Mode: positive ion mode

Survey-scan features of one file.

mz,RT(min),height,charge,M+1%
492.811,17.94,9.9e0,-,-
367.805,17.94,8.1e0,-,-
248.855,17.94,6.2e0,-,-
260.882,17.95,3.5e1,-,-
169.980,17.96,4.1e1,-,-
183.994,17.96,3.0e1,-,-
136.465,17.96,1.8e1,-,-
422.795,17.96,1.0e1,-,-
161.470,17.96,9.5e0,-,-
526.738,17.96,8.0e0,-,-
271.904,17.97,2.3e1,-,-
110.524,17.98,3.7e1,-,-
158.009,17.98,1.9e1,-,-
481.724,17.98,1.3e1,-,-
479.738,17.98,1.2e1,-,-
406.797,17.99,2.4e1,-,-
202.018,17.99,1.7e1,-,-
264.878,17.99,1.1e1,-,-
493.704,17.99,6.3e0,-,-
145.931,17.99,2.0e1,-,-
277.918,17.99,1.4e1,-,-
141.002,17.99,1.3e1,-,-
306.914,17.99,1.1e1,-,-
581.669,17.99,9.5e0,-,-
299.908,18.00,3.5e1,-,-
143.051,18.00,1.3e1,-,-
181.990,18.00,8.1e0,-,-
435.729,18.01,1.0e1,-,-
494.827,18.02,2.3e1,-,-
102.094,18.02,1.6e1,-,-
186.425,18.02,6.1e0,-,-
125.971,18.03,1.4e1,-,-
480.726,18.04,3.6e1,-,-
597.649,18.04,2.3e1,-,-
156.974,18.04,2.3e1,-,-
117.940,18.05,2.1e1,-,-
261.891,18.05,1.4e1,-,-
420.795,18.05,1.2e1,-,-
127.463,18.05,1.1e1,-,-
263.873,18.05,3.6e1,-,-
509.721,18.05,3.2e1,-,-
238.386,18.05,1.8e1,-,-
270.904,18.05,1.6e1,-,-
364.793,18.05,1.3e1,-,-
193.931,18.06,1.3e1,-,-
507.727,18.07,1.4e1,-,-
134.479,18.07,1.0e1,-,-
245.878,18.07,9.6e0,-,-
121.121,18.07,5.1e0,-,-
288.907,18.08,1.8e1,-,-
274.344,18.08,5.3e0,-,-
453.793,18.09,3.5e1,-,-
256.896,18.09,3.2e1,-,-
112.961,18.09,3.2e1,-,-
414.768,18.09,1.3e1,-,-
330.792,18.09,9.1e0,-,-
133.932,18.09,6.1e0,-,-
145.938,18.10,3.9e1,-,-
244.879,18.11,3.8e1,-,-
365.807,18.11,1.1e1,-,-
235.877,18.11,1.0e1,-,-
127.968,18.11,1.0e1,-,-
242.890,18.11,8.1e0,-,-
102.950,18.11,7.1e0,-,-
304.899,18.12,2.9e1,-,-
293.856,18.12,1.8e1,-,-
127.456,18.12,9.1e0,-,-
125.472,18.12,7.1e0,-,-
171.999,18.13,2.7e1,-,-
143.040,18.13,5.1e0,-,-
193.924,18.14,1.4e1,-,-
112.019,18.15,1.6e1,-,-
435.725,18.15,8.3e0,-,-
102.016,18.15,5.5e0,-,-
115.971,18.16,4.2e1,-,-
149.958,18.16,1.7e1,-,-
512.830,18.16,1.4e1,-,-
131.937,18.16,1.2e1,-,-
156.005,18.16,2.7e1,-,-
244.874,18.17,2.5e1,-,-
184.991,18.17,1.8e1,-,-
414.756,18.17,1.1e1,-,-
137.982,18.17,1.1e1,-,-
124.959,18.17,5.1e0,-,-
109.024,18.18,9.1e0,-,-
511.723,18.18,6.1e0,-,-
140.999,18.19,1.4e1,-,-
171.993,18.19,1.2e1,-,-
338.857,18.19,1.0e1,-,-
493.742,18.20,7.1e0,-,-
101.963,18.21,5.1e0,-,-
146.989,18.21,5.1e0,-,-
276.904,18.21,1.9e1,-,-
131.978,18.21,1.2e1,-,-
147.965,18.21,1.1e1,-,-
165.455,18.21,9.1e0,-,-
185.990,18.22,3.1e1,-,-
149.961,18.22,2.1e1,-,-
247.872,18.22,2.0e1,-,-
261.869,18.22,8.1e0,-,-
